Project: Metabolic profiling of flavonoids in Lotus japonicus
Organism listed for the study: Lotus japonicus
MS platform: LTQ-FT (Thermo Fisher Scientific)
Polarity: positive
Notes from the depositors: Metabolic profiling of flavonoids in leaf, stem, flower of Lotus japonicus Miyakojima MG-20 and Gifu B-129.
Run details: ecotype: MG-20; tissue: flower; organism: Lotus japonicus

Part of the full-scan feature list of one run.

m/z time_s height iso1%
298.0862 1529 2.7e3 -
935.4036 1531 4.3e4 81
235.1804 1531 2.8e4 17
367.5700 1531 4.1e3 -
643.1513 1534 2.6e4 -
387.1263 1534 2.6e4 -
378.0294 1534 2.0e4 -
382.1712 1534 1.8e4 -
305.1423 1534 9.2e3 -
935.2641 1534 6.3e3 -
1101.6250 1534 5.1e3 -
367.5647 1534 3.8e3 -
1102.6596 1537 2.2e4 -
294.2639 1541 2.3e4 20
401.1492 1541 2.0e4 -
540.6127 1541 1.5e4 -
281.1706 1541 5.5e3 -
1141.6121 1541 5.5e3 -
405.7053 1541 3.3e3 -
379.0386 1545 2.4e4 -
1124.6112 1545 1.1e4 -
818.4132 1545 1.0e4 -
563.3512 1545 4.1e3 -
723.2481 1549 1.5e4 -
250.2095 1549 7.3e3 -
252.2170 1549 6.9e3 -
608.1616 1552 2.7e4 -
375.2254 1552 4.5e3 -
378.0305 1556 1.8e4 -
374.8961 1556 1.2e4 42
309.9976 1556 6.0e3 -
959.1747 1560 1.3e4 -
821.9087 1560 7.8e3 -
563.3378 1560 4.8e3 -
224.1857 1564 1.0e4 -
1119.6845 1564 1.0e4 -
380.0272 1564 6.4e3 -
229.1407 1564 4.5e3 -
270.1372 1564 4.3e3 -
277.1391 1568 8.3e3 -
812.4201 1568 7.2e3 -
609.2590 1568 6.4e3 -
378.0448 1568 3.1e3 -
374.8996 1572 1.3e4 -
570.8288 1572 1.2e4 -
540.9475 1572 1.2e4 -
1103.6626 1572 1.0e4 -
854.2295 1575 2.5e4 -
294.2640 1575 2.4e4 -
381.0358 1575 8.6e3 -
260.1107 1575 7.9e3 -
267.2353 1575 6.1e3 -
551.8551 1579 1.4e4 -
821.4075 1579 1.1e4 -
856.2458 1583 2.5e4 -
266.2301 1583 7.7e3 -
449.1080 1583 7.5e3 -
281.1706 1583 6.2e3 -
261.1159 1583 5.4e3 -
811.1913 1587 3.0e4 -
789.1874 1587 2.1e4 -
643.1510 1587 1.6e4 -
394.6026 1587 6.7e3 -
810.8780 1587 2.6e3 -
235.1804 1591 3.0e4 -
959.1739 1591 2.3e4 -
297.5853 1591 6.6e3 -
260.1129 1595 3.2e4 -
393.0837 1595 2.1e4 -
384.0694 1595 1.8e4 -
935.2673 1595 1.5e4 -
393.0798 1595 1.2e4 -
784.1512 1595 9.3e3 -
1123.8013 1595 4.9e3 70
224.7349 1595 4.0e3 -
828.2561 1599 2.3e4 -
854.2291 1599 1.6e4 -
203.0950 1599 5.5e3 -
380.0324 1602 4.2e4 -
306.5873 1602 1.2e4 -
250.2094 1602 9.0e3 -
282.0948 1602 6.6e3 -
1123.7812 1602 5.9e3 -
562.3606 1602 5.0e3 -
249.2038 1604 1.3e4 -
367.2295 1604 6.5e3 -
1101.6277 1604 5.4e3 -
266.2325 1607 4.1e4 -
434.2023 1607 3.8e4 -
399.1652 1607 2.8e4 -
455.1316 1607 1.4e4 -
613.3213 1607 1.0e4 -
250.2094 1607 9.1e3 -
579.1711 1610 3.4e4 32
657.1664 1610 2.9e4 -
379.0386 1610 2.1e4 -
1147.7583 1610 1.5e4 -
279.1550 1610 1.0e4 -
569.8328 1610 9.9e3 -
367.5689 1610 4.9e3 -
601.1530 1612 7.4e3 -
651.1327 1615 1.0e4 -
1126.6440 1615 9.2e3 -
267.2359 1615 6.6e3 -
551.3362 1615 5.5e3 -
1203.3902 1615 4.9e3 -
1042.4022 1617 2.5e4 -
377.0416 1617 2.0e4 -
393.0835 1617 1.6e4 -
393.0861 1617 1.2e4 -
1205.4463 1617 1.1e4 -
260.1128 1620 2.9e4 -
405.2082 1620 1.7e4 -
305.1429 1620 8.0e3 -
814.9881 1620 7.7e3 -
818.9142 1620 7.6e3 -
308.5746 1620 7.2e3 -
579.1597 1620 7.0e3 -
570.3345 1620 6.6e3 -
294.2639 1622 2.8e4 -
1229.3170 1622 2.0e4 -
207.1591 1622 1.1e4 -
619.1631 1622 6.5e3 -
317.5796 1622 5.5e3 -
561.8646 1622 5.3e3 -
1203.4395 1625 4.2e4 60
642.2219 1625 3.4e4 -
235.1806 1625 3.2e4 -
1190.3281 1625 2.1e4 -
1222.4541 1625 1.5e4 -
633.1217 1625 1.5e4 -
617.1349 1625 1.3e4 -
1110.6648 1625 9.5e3 -
223.4731 1625 8.0e3 -
613.1546 1625 6.0e3 -
1189.2715 1625 5.3e3 -
308.5711 1625 5.1e3 -
266.2326 1627 4.2e4 -
1212.3095 1627 1.3e4 -
306.5854 1627 1.1e4 -
405.7100 1627 7.5e3 -
307.0917 1627 5.0e3 -
613.1644 1630 3.0e4 -
421.1754 1630 1.8e4 -
381.0358 1630 8.1e3 -
298.0847 1630 7.8e3 -
229.1411 1630 6.0e3 -
609.2584 1630 5.6e3 -
513.2182 1632 3.4e4 -
294.2639 1632 2.1e4 -
1221.4485 1632 1.8e4 -
204.3936 1632 7.3e3 -
252.2170 1632 5.3e3 -
203.0832 1632 4.6e3 -
317.5811 1632 3.6e3 -
1211.3062 1635 1.6e4 -
610.1772 1635 1.2e4 -
1230.3201 1635 1.1e4 -
618.1375 1635 5.5e3 -
204.3921 1635 4.8e3 -
380.0324 1637 4.1e4 -
772.3177 1637 3.0e4 -
297.5833 1637 3.0e4 32
377.0416 1637 2.3e4 -
297.5809 1637 1.8e4 52
1124.7432 1637 1.0e4 -
204.3943 1637 5.0e3 -
384.0694 1640 4.3e4 -
411.1376 1640 3.7e4 -
662.1667 1640 2.6e4 -
306.5889 1640 2.2e4 26
980.2649 1640 2.1e4 -
577.1556 1640 2.0e4 -
378.0303 1640 1.9e4 -
962.2548 1642 3.6e4 -
715.1782 1642 3.5e4 -
368.0905 1642 3.1e4 -
376.0333 1642 2.1e4 -
374.5651 1642 2.0e4 80
478.1672 1642 1.5e4 -
1103.6616 1642 1.1e4 -
551.3427 1642 9.6e3 -
559.8640 1642 8.5e3 -
224.1857 1642 8.0e3 -
562.3610 1642 6.4e3 -
203.0946 1642 4.4e3 -
597.1809 1646 3.7e4 -
203.0812 1646 6.3e3 -
280.9231 1646 6.1e3 -
308.5760 1646 5.8e3 -
1001.3262 1646 5.1e3 -
964.7412 1649 3.8e4 -
800.1836 1649 2.9e4 -
363.1339 1649 2.6e4 -
297.5837 1649 2.5e4 -
1089.2676 1649 1.5e4 -
407.1678 1649 1.2e4 -
810.4489 1649 7.5e3 -
612.1647 1652 4.3e4 -
1178.3717 1652 3.3e4 -
1367.3738 1652 3.3e4 66
1389.3554 1652 3.2e4 60
800.6756 1652 2.2e4 -
397.5948 1652 2.2e4 43
816.9855 1652 2.1e4 36
1179.7955 1652 1.8e4 -
611.1487 1652 1.7e4 -
265.0663 1652 1.1e4 -
305.5812 1652 1.1e4 -
776.2030 1652 1.0e4 -
772.6958 1652 9.9e3 -
277.1396 1652 9.8e3 -
265.0682 1652 9.4e3 -
773.7168 1652 8.1e3 -
396.3433 1652 7.0e3 -
1101.6294 1652 6.5e3 -
1197.0203 1654 1.8e4 72
381.1329 1656 2.4e4 -
294.2641 1656 2.2e4 -
1407.3652 1656 1.9e4 84
703.1640 1656 1.6e4 -
1110.6684 1656 1.1e4 -
614.1674 1656 7.5e3 -
792.1669 1659 1.8e4 89
817.1791 1659 1.7e4 -
777.2248 1659 1.4e4 -
797.1718 1659 1.1e4 -
374.9014 1659 9.7e3 -
396.0975 1659 9.1e3 -
795.2278 1659 7.0e3 -
1102.6314 1659 5.6e3 -
810.3772 1659 5.6e3 -
397.5984 1661 4.0e4 36
935.2676 1661 3.7e4 33
1097.3200 1661 2.5e4 -
800.1725 1661 2.0e4 -
798.2040 1661 1.8e4 -
1196.5185 1661 1.7e4 76
396.3455 1661 9.4e3 -
265.0640 1661 7.8e3 -
1178.2408 1661 7.0e3 130
612.1523 1661 6.8e3 -
551.8451 1661 5.1e3 -
298.0870 1661 4.8e3 -
1381.4889 1663 3.1e4 83
235.1806 1663 3.0e4 -
814.9883 1663 2.1e4 -
773.2646 1663 1.8e4 -
447.1106 1663 1.5e4 -
224.5543 1663 1.3e4 -
396.0944 1663 1.1e4 -
783.7048 1663 1.0e4 131
818.9132 1663 7.4e3 -
537.6523 1666 1.8e4 -
1089.7678 1666 1.4e4 106
1123.7415 1666 1.2e4 -
1391.3641 1666 1.2e4 -
375.2265 1666 6.8e3 -
1124.7980 1666 4.7e3 -
561.8627 1668 5.1e3 -
281.1751 1668 3.6e3 -
286.1262 1670 3.1e4 -
579.1507 1670 1.6e4 -
565.1556 1670 1.5e4 -
367.2344 1670 6.4e3 -
203.0930 1670 5.2e3 -
378.0439 1670 5.0e3 -
224.7349 1670 5.0e3 -
260.1128 1673 2.3e4 -
459.1547 1673 1.8e4 -
1146.7543 1673 1.6e4 79
1118.6813 1673 1.4e4 -
406.1578 1673 1.1e4 -
207.1592 1673 1.0e4 -
405.2109 1673 8.6e3 81
281.1715 1673 8.4e3 -
583.1664 1673 8.0e3 -
380.0272 1673 6.2e3 -
203.0818 1673 4.7e3 -
772.3179 1676 3.9e4 23
562.8353 1676 1.3e4 -
224.1856 1676 8.1e3 -
649.1385 1679 2.2e4 -
924.2096 1679 1.3e4 -
306.5893 1679 7.9e3 -
270.1397 1679 3.7e3 -
266.2326 1683 4.3e4 -
561.8575 1683 8.9e3 -
375.2263 1683 5.5e3 -
374.8967 1687 1.3e4 44
391.2845 1687 1.0e4 -
559.8639 1687 7.8e3 -
279.1552 1687 7.7e3 -
569.8332 1687 6.5e3 -
1125.6097 1687 5.9e3 -
287.1619 1687 5.5e3 -
551.3364 1687 4.3e3 -
559.3538 1687 4.2e3 -
406.2074 1691 3.7e4 -
433.1627 1691 2.2e4 -
812.4214 1691 1.1e4 -
1142.6581 1691 8.9e3 -
203.0825 1691 5.3e3 -
367.5719 1691 3.6e3 -
1291.9113 1694 1.7e4 -
451.1285 1694 1.5e4 -
540.6126 1694 1.4e4 -
451.1331 1694 1.3e4 -
818.4122 1694 1.0e4 -
203.0951 1694 6.5e3 -
367.2295 1694 6.5e3 -
235.1804 1698 3.3e4 -
365.1558 1698 3.2e4 -
370.1108 1698 2.0e4 -
902.2299 1698 1.7e4 -
405.4593 1698 1.4e4 -
462.1199 1698 1.3e4 -
1291.6259 1698 1.1e4 -
570.8284 1698 7.8e3 -
551.8552 1700 1.3e4 -
1123.5405 1700 5.3e3 -
367.2355 1700 4.8e3 -
570.3142 1700 3.9e3 -
260.1129 1704 2.9e4 -
612.8194 1704 1.6e4 -
1291.7678 1704 1.3e4 -
433.6060 1704 9.3e3 -
294.2638 1709 2.3e4 -
1293.9117 1709 1.1e4 -
563.3334 1709 5.8e3 -
305.5809 1712 2.5e4 -
305.5783 1712 1.4e4 -
1292.1974 1712 8.5e3 -
367.2375 1712 5.4e3 -
653.2603 1714 4.2e4 -
422.6181 1714 3.9e4 37
579.1712 1714 3.1e4 35
449.1080 1714 2.9e4 -
304.6410 1714 2.4e4 38
883.1909 1714 2.3e4 -
433.6094 1714 2.0e4 -
422.6136 1714 1.9e4 76
787.2299 1714 1.6e4 -
597.1813 1714 1.5e4 -
550.8414 1714 1.4e4 -
281.7482 1714 1.0e4 -
281.7462 1714 8.4e3 -
281.7441 1714 7.7e3 -
818.9150 1714 6.5e3 -
1124.5397 1714 4.2e3 -
405.7133 1714 3.6e3 -
375.2347 1714 2.9e3 -
505.0923 1717 2.1e4 -
889.2616 1717 1.9e4 -
305.1426 1717 9.1e3 -
405.4543 1717 8.8e3 -
203.0954 1717 7.5e3 -
236.1837 1717 6.3e3 -
305.1392 1717 4.9e3 -
1296.6377 1721 1.7e4 -
374.5649 1721 1.7e4 -
405.2081 1721 1.6e4 -
811.3957 1721 9.9e3 -
911.2438 1721 9.5e3 -
266.2327 1724 4.1e4 -
779.1659 1724 1.7e4 -
282.0954 1724 8.7e3 -
563.3450 1724 8.0e3 -
389.5970 1726 2.9e4 64
518.1184 1726 2.2e4 -
1134.5590 1726 2.2e4 -
390.0972 1726 7.5e3 -
376.0296 1726 3.2e3 -
878.2358 1728 2.2e4 -
757.2684 1728 2.0e4 -
216.5558 1728 1.6e4 -
810.1316 1728 9.0e3 -
1101.6281 1728 8.7e3 -
1123.7817 1728 8.4e3 -
406.2074 1731 2.8e4 -
456.2080 1731 2.6e4 -
378.6198 1731 1.7e4 -
1296.7820 1731 1.6e4 -
540.9471 1731 1.5e4 -
259.7324 1731 1.1e4 -
577.1509 1731 9.6e3 -
609.2590 1731 8.1e3 -
757.1302 1731 7.3e3 -
859.2513 1733 3.3e4 51
1189.0236 1733 2.3e4 102
1134.8094 1733 2.0e4 -
409.1836 1733 1.9e4 -
801.1836 1733 1.7e4 -
569.8276 1733 9.1e3 -
1124.7604 1733 6.4e3 -
561.8628 1733 6.1e3 -
404.2284 1735 4.2e4 -
969.7931 1735 2.4e4 -
784.1792 1735 2.2e4 85
816.9849 1735 1.6e4 -
